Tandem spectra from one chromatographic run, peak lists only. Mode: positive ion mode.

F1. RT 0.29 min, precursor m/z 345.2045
strong (>30%): 327.997 328.066
medium (5-30%): 98.979 128.946 152.063 174.983 175.987 181.008 224.998 248.995 251.987 262.972 284.945 327.065 328.200
weak (<5%): 154.069 222.865 241.064 262.099 286.160

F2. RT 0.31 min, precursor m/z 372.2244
strong (>30%): 355.109 372.223
medium (5-30%): 73.034 89.062 133.088 166.080 177.111 191.090 327.200 355.156 355.192 355.207
weak (<5%): 88.115 131.066 147.065 309.159 318.062 337.103

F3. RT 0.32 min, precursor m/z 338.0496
strong (>30%): 177.035 179.030 285.033
medium (5-30%): 71.033 71.041 88.060 90.057 196.059 232.033
weak (<5%): 230.034

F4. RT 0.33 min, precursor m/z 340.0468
strong (>30%): 177.043 179.040 181.038
medium (5-30%): 71.039 73.036 88.065 194.075 196.066 232.043 234.038 285.050 287.045 323.155 323.201
weak (<5%): 90.062 105.090 107.086 124.038 126.036 211.090

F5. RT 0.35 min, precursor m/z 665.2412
strong (>30%): 665.247
medium (5-30%): 112.896 260.923 262.923 268.995 270.827 276.904 278.898 284.973 314.987 315.136 418.860 418.990 419.066 443.145 500.858 501.013 501.060 524.906 529.199 582.975 587.203 627.222 647.222
weak (<5%): 114.897 336.855 400.885 530.188

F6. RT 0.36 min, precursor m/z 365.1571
strong (>30%): 365.158
medium (5-30%): 112.895 166.953 168.948 283.066 307.016
weak (<5%): 118.890 136.944 138.940 166.944 234.914 236.919 266.754 266.932 290.940 291.033 291.050 304.994

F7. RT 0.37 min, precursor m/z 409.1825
strong (>30%): 310.846 409.183
medium (5-30%): 112.896 114.893 136.940 212.871 212.972 310.954 311.017
weak (<5%): 138.938 210.871 234.918 236.912 308.846 309.012 310.938 327.043

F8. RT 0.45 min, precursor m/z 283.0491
strong (>30%): 283.047
medium (5-30%): 114.965
weak (<5%): 109.918 163.022 181.089

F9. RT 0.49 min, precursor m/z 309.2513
strong (>30%): 309.251
medium (5-30%): 123.114 209.132 236.159 249.082 292.204
weak (<5%): 189.048

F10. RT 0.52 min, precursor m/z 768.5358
strong (>30%): 376.261 393.287
medium (5-30%): 751.511 768.537

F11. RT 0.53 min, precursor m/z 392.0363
strong (>30%): 376.259
medium (5-30%): 222.810 222.921 227.197 271.940

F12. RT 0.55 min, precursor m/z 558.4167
strong (>30%): 541.248 558.416
medium (5-30%): 117.098 129.053 150.055 184.077 323.134 541.362 541.408

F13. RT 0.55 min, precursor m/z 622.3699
strong (>30%): 219.175 622.371
medium (5-30%): 337.115 387.177 398.240 425.135 587.400
weak (<5%): 219.218

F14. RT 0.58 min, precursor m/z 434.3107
strong (>30%): 417.219 434.311
medium (5-30%): 59.063 119.087 120.089
weak (<5%): 107.091 108.089 135.080 136.083 137.085 282.143 283.145 376.258 388.193 389.183 416.214

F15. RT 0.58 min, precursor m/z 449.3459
strong (>30%): 449.347
medium (5-30%): 74.098 376.257
weak (<5%): 134.068 376.276 389.055

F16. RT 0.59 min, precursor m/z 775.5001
strong (>30%): 398.240 399.244 400.245 775.491
weak (<5%): 425.146

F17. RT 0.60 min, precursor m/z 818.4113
strong (>30%): 415.209 432.240
medium (5-30%): 119.087 281.139 387.187 404.203 818.403
weak (<5%): 387.165

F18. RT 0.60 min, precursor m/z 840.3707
strong (>30%): 425.137 453.165 454.169 464.366
medium (5-30%): 426.139 463.365 465.370

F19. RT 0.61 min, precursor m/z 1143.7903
strong (>30%): 376.260 393.286 751.508 768.536
medium (5-30%): 1143.785

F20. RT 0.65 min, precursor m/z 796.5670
strong (>30%): 376.262 421.319
medium (5-30%): 796.567
weak (<5%): 409.167 421.242

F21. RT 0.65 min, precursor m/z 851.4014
strong (>30%): 437.193 475.363 476.363
medium (5-30%): 376.253 851.403
weak (<5%): 377.258

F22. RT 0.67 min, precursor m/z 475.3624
strong (>30%): 376.260 475.363
weak (<5%): 100.114

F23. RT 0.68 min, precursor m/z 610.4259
strong (>30%): 235.179
medium (5-30%): 355.073 432.243
weak (<5%): 86.099 221.086 266.992 414.209 437.193

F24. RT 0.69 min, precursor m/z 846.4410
strong (>30%): 415.212 432.240
medium (5-30%): 119.086 281.139 846.431
weak (<5%): 397.197

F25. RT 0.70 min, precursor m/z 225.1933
strong (>30%): 225.194
medium (5-30%): 55.056 165.014 197.096
weak (<5%): 100.108

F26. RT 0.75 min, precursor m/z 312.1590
strong (>30%): 169.065 197.057 199.074 227.071 295.238 312.160
medium (5-30%): 112.072 115.051 131.047 141.068 141.077 183.101 239.146 277.220
weak (<5%): 73.025

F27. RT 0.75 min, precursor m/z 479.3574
strong (>30%): 479.359
medium (5-30%): 88.112
weak (<5%): 308.192 374.245 392.258

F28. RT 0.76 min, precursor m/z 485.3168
strong (>30%): 414.345 432.358 449.350
medium (5-30%): 425.251 450.361 450.374

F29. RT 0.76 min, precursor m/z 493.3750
strong (>30%): 493.375
medium (5-30%): 102.128
weak (<5%): 88.111 335.116 364.177 376.246 439.323 475.295 476.307

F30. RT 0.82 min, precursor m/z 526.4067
strong (>30%): 473.364 491.378 509.385
medium (5-30%): 187.144 230.253 249.187 267.210 277.223 327.207 327.230 363.251 406.181 437.345 491.355
weak (<5%): 88.115 395.327 405.946 406.245

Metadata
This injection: method: QTOF positive mode; run type: pooled QC
Project: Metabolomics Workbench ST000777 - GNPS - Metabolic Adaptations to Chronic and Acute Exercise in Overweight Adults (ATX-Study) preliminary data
